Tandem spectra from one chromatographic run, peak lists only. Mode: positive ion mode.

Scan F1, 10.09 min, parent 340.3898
ProductMz           Relative intensity
---------------------------------------
124.086             39
151.071             34
170.960             39
209.119             54
274.899             56
284.120             60
295.194             47
338.321             41
340.393             999

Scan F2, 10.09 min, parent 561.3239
ProductMz           Relative intensity
---------------------------------------
124.085             60
164.070             49
175.148             48
187.131             39
224.126             39
245.139             39
283.278             60
309.334             66
311.182             37
347.144             48
457.274             40
479.213             51
505.268             37
515.268             39
515.312             88
515.350             66
557.675             46
558.452             68
559.273             51
559.378             933
559.523             240
561.323             999

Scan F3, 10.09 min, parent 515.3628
ProductMz           Relative intensity
---------------------------------------
118.036             420
169.089             438
176.028             561
177.101             420
186.085             315
244.201             350
256.267             438
399.204             280
405.418             596
428.777             473
454.226             315
463.256             280
471.793             473
476.998             315
484.850             456
512.507             999
513.335             648
513.390             280

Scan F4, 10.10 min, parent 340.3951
ProductMz           Relative intensity
---------------------------------------
114.129             43
142.054             38
202.971             40
209.078             30
227.069             27
270.305             34
272.970             37
298.299             32
315.145             43
338.339             75
340.394             999

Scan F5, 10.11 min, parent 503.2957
ProductMz           Relative intensity
---------------------------------------
80.947              308
90.980              514
150.140             485
183.058             353
184.887             470
209.079             279
210.983             382
223.073             602
235.166             382
264.979             367
281.038             294
315.155             455
399.240             382
400.266             264
437.194             514
483.152             250
488.277             279
500.157             426
500.988             367
501.300             353
501.341             999
501.483             323

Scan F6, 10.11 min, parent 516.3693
ProductMz           Relative intensity
---------------------------------------
99.078              590
106.963             409
254.249             590
300.856             590
319.309             454
347.158             545
351.003             522
352.002             545
354.243             522
379.901             477
382.256             454
384.206             545
432.230             500
450.025             500
455.380             681
468.847             363
469.299             909
475.818             386
479.340             590
480.322             431
513.386             999
514.783             568

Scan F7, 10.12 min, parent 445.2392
ProductMz           Relative intensity
---------------------------------------
89.063              36
158.989             36
165.006             43
165.091             33
179.105             43
203.078             42
264.088             35
274.909             52
319.161             36
399.239             95
400.237             36
422.945             42
435.754             52
443.214             54
443.297             142
445.240             999

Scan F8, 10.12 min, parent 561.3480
ProductMz           Relative intensity
---------------------------------------
80.947              53
124.088             47
125.085             53
262.160             47
292.224             44
294.937             63
298.983             47
327.350             44
362.945             59
375.338             61
457.290             110
473.264             53
474.265             57
515.260             53
515.400             63
516.322             53
519.317             53
536.859             74
559.281             44
559.382             999
559.523             279
559.593             44

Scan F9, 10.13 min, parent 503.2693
ProductMz           Relative intensity
---------------------------------------
167.008             174
168.080             220
272.966             156
341.186             211
368.990             147
379.204             147
411.276             202
437.191             293
437.230             220
438.191             229
445.136             174
447.288             174
451.867             147
457.278             999
458.281             202
485.347             550
497.771             147
500.495             238
501.192             202
501.294             339
501.344             522
501.468             165

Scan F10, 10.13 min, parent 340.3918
ProductMz           Relative intensity
---------------------------------------
204.990             103
248.216             61
253.130             85
338.344             58
340.395             999

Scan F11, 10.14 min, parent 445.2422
ProductMz           Relative intensity
---------------------------------------
132.001             44
133.081             98
190.906             44
211.100             61
311.182             49
317.979             42
321.772             65
333.325             49
377.141             56
385.296             44
399.242             206
400.243             56
443.299             182
443.337             297
445.238             999

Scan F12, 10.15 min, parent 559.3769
ProductMz           Relative intensity
---------------------------------------
87.044              55
90.975              75
162.994             41
165.093             34
186.123             53
193.034             43
195.061             36
226.954             43
266.812             56
325.028             55
328.986             44
343.339             44
364.002             48
399.243             36
435.114             63
495.012             60
512.409             48
513.828             37
515.317             41
557.261             53
557.431             37
559.383             999

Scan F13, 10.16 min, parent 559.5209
ProductMz           Relative intensity
---------------------------------------
161.116             173
184.068             113
204.124             133
222.976             200
226.946             133
263.084             153
311.285             146
325.081             213
351.954             107
411.275             126
457.279             107
479.214             126
515.324             280
516.317             180
518.985             113
556.363             153
556.424             120
557.370             220
559.517             999

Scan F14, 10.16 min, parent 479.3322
ProductMz           Relative intensity
---------------------------------------
98.983              407
140.901             322
173.012             593
177.075             373
188.035             356
220.130             643
293.152             440
311.142             999
312.132             407
315.020             407
317.174             305
345.817             271
349.205             593
357.221             271
419.240             440
431.350             559
442.991             525
447.231             423
477.275             610
477.337             305

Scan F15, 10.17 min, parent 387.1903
ProductMz           Relative intensity
---------------------------------------
218.917             115
251.001             187
303.140             144
304.321             151
329.193             180
339.319             144
341.203             417
342.195             309
348.984             144
366.977             122
371.220             172
385.258             999

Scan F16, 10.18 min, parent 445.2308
ProductMz           Relative intensity
---------------------------------------
90.978              272
107.964             159
167.047             174
226.948             182
275.946             151
350.856             144
399.233             999
443.216             318
443.245             386
443.297             802

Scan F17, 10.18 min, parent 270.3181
ProductMz           Relative intensity
---------------------------------------
139.109             44
254.245             45
270.315             999

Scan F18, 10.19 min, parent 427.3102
ProductMz           Relative intensity
---------------------------------------
90.977              999
121.025             328
134.997             424
170.946             370
190.966             356
226.048             452
245.154             370
258.830             397
258.894             315
259.101             287
300.803             328
361.141             246
361.191             342
383.112             356
386.971             260
390.261             260
424.125             328
425.266             246

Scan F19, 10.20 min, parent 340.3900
ProductMz           Relative intensity
---------------------------------------
85.100              52
110.105             54
162.994             39
190.901             46
204.979             34
272.976             64
282.181             49
306.118             42
336.028             28
338.337             91
340.394             999

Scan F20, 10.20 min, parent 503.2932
ProductMz           Relative intensity
---------------------------------------
102.118             609
130.924             389
147.118             609
163.075             389
411.284             339
438.240             423
447.259             491
453.040             322
457.278             999
458.270             305
458.981             440
459.266             389
461.038             372
487.446             305
501.363             457
501.477             322

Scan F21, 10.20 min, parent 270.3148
ProductMz           Relative intensity
---------------------------------------
203.077             98
209.044             80
236.940             52
245.028             83
254.243             67
270.312             999

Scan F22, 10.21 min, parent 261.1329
ProductMz           Relative intensity
---------------------------------------
116.970             51
137.060             62
214.175             74
261.132             999

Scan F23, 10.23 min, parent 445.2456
ProductMz           Relative intensity
---------------------------------------
87.043              47
136.046             33
199.073             42
255.230             31
268.850             28
302.823             42
319.030             47
363.183             29
378.999             42
387.276             76
399.232             140
400.257             36
405.015             31
442.351             28
442.972             31
443.305             151
445.242             999

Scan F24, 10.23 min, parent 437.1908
ProductMz           Relative intensity
---------------------------------------
98.983              999
125.021             48
190.904             45
193.157             56
228.205             70
263.004             64
267.171             45
268.999             112
317.210             73
319.172             78
369.219             48
371.004             70
379.165             56
395.252             53
434.389             56
435.242             126
435.436             59
437.197             210

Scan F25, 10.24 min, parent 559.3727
ProductMz           Relative intensity
---------------------------------------
124.087             644
177.089             373
203.125             694
207.798             559
278.152             474
417.335             373
420.885             355
457.277             999
473.255             322
473.316             457
492.990             474
494.205             322
503.285             423
515.316             897
516.316             508
533.097             779
533.759             423
537.165             491
538.724             626
544.530             423
557.145             491
557.388             897

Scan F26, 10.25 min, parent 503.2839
ProductMz           Relative intensity
---------------------------------------
80.945              32
231.105             38
269.228             50
284.817             47
333.120             39
333.209             50
334.887             32
334.969             39
335.103             32
338.848             39
358.191             30
387.262             41
411.285             43
439.144             41
446.117             30
457.274             145
468.214             39
497.276             34
500.250             39
501.330             54
501.382             34
503.283             999

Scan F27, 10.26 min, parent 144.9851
ProductMz           Relative intensity
---------------------------------------
121.965             999
123.965             37
131.962             122
144.983             274

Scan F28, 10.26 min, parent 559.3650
ProductMz           Relative intensity
---------------------------------------
87.042              920
89.060              476
158.958             269
168.078             285
213.222             333
216.883             254
239.087             333
261.174             444
284.812             365
327.137             301
357.199             333
436.720             396
442.135             507
445.258             285
457.281             269
494.987             507
512.983             301
515.327             856
516.327             745
556.401             666
556.430             587
557.374             999

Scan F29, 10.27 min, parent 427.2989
ProductMz           Relative intensity
---------------------------------------
87.043              47
89.061              47
90.978              135
162.997             31
163.149             47
165.082             38
167.037             43
167.071             54
190.898             40
237.142             36
258.886             41
259.015             77
259.882             57
270.886             41
359.195             29
381.272             31
425.308             54
425.493             36
427.303             999

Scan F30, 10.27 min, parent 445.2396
ProductMz           Relative intensity
---------------------------------------
104.005             60
167.065             57
173.018             64
183.066             71
195.996             66
227.074             57
273.153             42
276.126             75
280.088             75
299.176             55
321.309             53
342.198             73
353.234             102
359.032             44
399.198             57
399.237             91
401.215             42
406.997             46
443.208             84
443.300             177
443.351             108
445.241             999

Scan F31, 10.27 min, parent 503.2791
ProductMz           Relative intensity
---------------------------------------
90.978              65
140.044             69
163.854             101
249.169             50
270.975             44
274.202             57
341.188             40
341.271             55
390.171             44
433.083             44
437.193             55
437.228             65
445.237             48
457.276             184
458.283             73
463.179             57
500.523             40
500.770             57
501.092             44
501.258             65
501.318             59
503.285             999

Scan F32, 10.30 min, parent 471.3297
ProductMz           Relative intensity
---------------------------------------
80.947              39
107.083             58
158.957             47
190.896             47
196.874             43
216.921             47
240.009             30
283.249             58
284.801             53
305.172             53
325.138             54
337.191             66
340.244             30
355.960             30
386.101             47
400.983             41
429.290             34
469.302             39
469.354             71
469.397             49
471.331             999

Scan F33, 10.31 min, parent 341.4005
ProductMz           Relative intensity
---------------------------------------
155.179             132
189.049             83
201.111             103
222.974             153
295.187             169
338.268             78
339.254             74
341.397             999

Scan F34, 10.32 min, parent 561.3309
ProductMz           Relative intensity
---------------------------------------
90.977              39
108.082             60
124.089             37
135.125             71
247.205             41
283.287             37
380.164             57
399.284             34
401.265             57
403.229             41
457.280             42
492.143             58
513.343             34
513.378             34
515.310             80
516.310             58
519.193             46
558.864             60
559.136             39
559.384             815
559.522             255
561.323             999

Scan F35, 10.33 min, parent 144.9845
ProductMz           Relative intensity
---------------------------------------
121.965             999
131.961             134
144.981             252

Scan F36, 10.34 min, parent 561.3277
ProductMz           Relative intensity
---------------------------------------
80.948              73
155.030             54
173.129             71
263.100             65
273.114             42
282.266             54
310.312             164
341.195             58
369.222             67
399.224             52
422.982             52
457.269             60
458.279             50
469.299             54
496.981             50
516.335             52
541.362             65
558.486             58
559.268             44
559.383             889
559.514             633
561.324             999

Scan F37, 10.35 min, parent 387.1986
ProductMz           Relative intensity
---------------------------------------
90.978              44
162.994             54
212.098             32
216.926             37
243.065             42
268.970             44
317.173             31
338.344             41
341.193             57
385.258             376
385.299             174
385.418             31
387.197             999

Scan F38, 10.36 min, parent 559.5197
ProductMz           Relative intensity
---------------------------------------
87.043              60
128.088             58
154.097             49
185.147             49
221.138             53
267.167             45
267.996             45
299.145             53
368.039             55
423.042             47
424.211             49
457.282             72
488.018             57
488.962             53
492.686             45
494.951             53
515.315             134
521.315             64
541.347             73
556.380             49
557.379             83
559.522             999

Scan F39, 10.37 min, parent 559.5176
ProductMz           Relative intensity
---------------------------------------
140.042             62
158.963             41
171.176             41
183.063             41
222.156             48
227.120             56
292.977             41
333.201             39
339.018             41
355.781             64
388.332             46
442.001             41
457.277             72
474.920             66
495.070             39
515.312             198
516.340             43
539.405             37
556.349             54
557.365             45
557.411             37
559.521             999

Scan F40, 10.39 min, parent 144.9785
ProductMz           Relative intensity
---------------------------------------
121.965             999
131.962             123
144.981             374

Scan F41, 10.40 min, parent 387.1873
ProductMz           Relative intensity
---------------------------------------
222.882             131
249.077             216
249.147             157
259.123             189
285.142             170
291.123             150
324.356             170
341.192             633
342.191             189
364.723             183
385.253             999

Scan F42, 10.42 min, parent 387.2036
ProductMz           Relative intensity
---------------------------------------
150.980             105
158.961             54
184.890             74
216.923             78
223.010             61
233.236             118
283.159             91
316.917             74
319.001             74
339.336             54
341.193             226
343.231             91
370.191             105
385.182             74
385.257             223
385.308             108
387.198             999

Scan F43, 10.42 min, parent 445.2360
ProductMz           Relative intensity
---------------------------------------
95.013              72
128.074             66
133.971             54
141.052             68
165.088             51
172.977             66
341.196             54
359.987             51
376.934             51
377.042             49
381.202             51
399.233             171
399.870             39
401.220             37
429.330             49
443.327             200
445.241             999

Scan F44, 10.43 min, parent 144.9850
ProductMz           Relative intensity
---------------------------------------
121.965             999
131.960             101

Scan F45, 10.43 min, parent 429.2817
ProductMz           Relative intensity
---------------------------------------
87.043              71
90.976              51
123.080             77
132.987             74
137.061             62
167.074             71
179.148             85
283.148             88
301.011             60
312.284             71
362.821             48
365.029             91
375.356             74
405.009             97
415.304             74
426.437             45
427.107             65
427.302             999
429.282             593

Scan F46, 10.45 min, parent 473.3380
ProductMz           Relative intensity
---------------------------------------
164.992             54
268.999             97
304.978             60
306.998             48
380.043             97
471.077             68
471.329             999

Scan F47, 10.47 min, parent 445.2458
ProductMz           Relative intensity
---------------------------------------
90.977              42
104.991             36
139.074             27
140.973             43
208.895             22
233.113             31
341.191             47
357.186             39
379.177             36
399.237             104
423.010             35
439.704             22
443.266             95
443.302             165
445.242             999

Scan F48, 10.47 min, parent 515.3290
ProductMz           Relative intensity
---------------------------------------
109.100             874
181.081             749
308.116             812
355.204             624
411.267             500
457.018             687
467.216             999
470.326             624
512.382             593
512.499             687

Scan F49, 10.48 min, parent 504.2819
ProductMz           Relative intensity
---------------------------------------
162.980             270
168.076             635
184.887             311
269.145             351
360.208             257
384.414             270
418.260             216
437.207             311
438.216             284
439.254             648
457.152             351
457.277             391
458.278             783
463.000             230
464.973             243
501.191             378
501.338             783
501.382             351
502.320             338
502.369             581
504.282             999

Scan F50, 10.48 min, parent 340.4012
ProductMz           Relative intensity
---------------------------------------
82.943              599
90.977              599
97.104              649
104.994             599
133.031             500
135.004             824
140.982             474
194.220             924
194.797             724
203.064             674
220.939             899
230.134             625
271.132             699
275.014             599
279.038             450
281.836             400
336.756             699
338.238             999
338.331             450

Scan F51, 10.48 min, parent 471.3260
ProductMz           Relative intensity
---------------------------------------
81.033              64
157.087             56
162.013             37
189.010             47
294.771             60
305.244             31
340.354             56
343.019             49
441.777             33
468.414             74
468.492             35
469.235             76
469.277             74
469.332             78
471.329             999

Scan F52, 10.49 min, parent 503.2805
ProductMz           Relative intensity
---------------------------------------
87.054              37
204.987             56
225.102             60
291.235             65
357.195             53
367.210             37
399.247             72
418.251             37
457.276             216
464.994             39
473.215             51
481.388             65
500.332             39
501.156             72
501.295             81
501.345             220
503.281             999

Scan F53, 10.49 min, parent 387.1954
ProductMz           Relative intensity
---------------------------------------
80.946              43
255.156             45
283.262             41
319.915             45
339.348             41
341.203             63
342.196             72
385.257             331
385.307             70
387.198             999

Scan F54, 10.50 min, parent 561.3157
ProductMz           Relative intensity
---------------------------------------
515.318             36
559.381             166
559.518             999
561.323             182

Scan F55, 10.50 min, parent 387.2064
ProductMz           Relative intensity
---------------------------------------
116.989             292
328.146             232
341.196             256
342.965             585
371.221             268
385.214             706
385.255             999
385.292             901

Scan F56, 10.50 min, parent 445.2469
ProductMz           Relative intensity
---------------------------------------
80.941              222
242.929             211
341.193             377
357.186             400
372.223             300
399.235             999
400.239             377
402.993             411
439.238             289
443.299             455
443.334             500

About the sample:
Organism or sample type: Homo sapiens
Mass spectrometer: maXis
Study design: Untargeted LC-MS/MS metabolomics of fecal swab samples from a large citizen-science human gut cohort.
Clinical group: healthy
Material: feces
Extract: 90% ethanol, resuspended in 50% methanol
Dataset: AmericanGut3K dataset
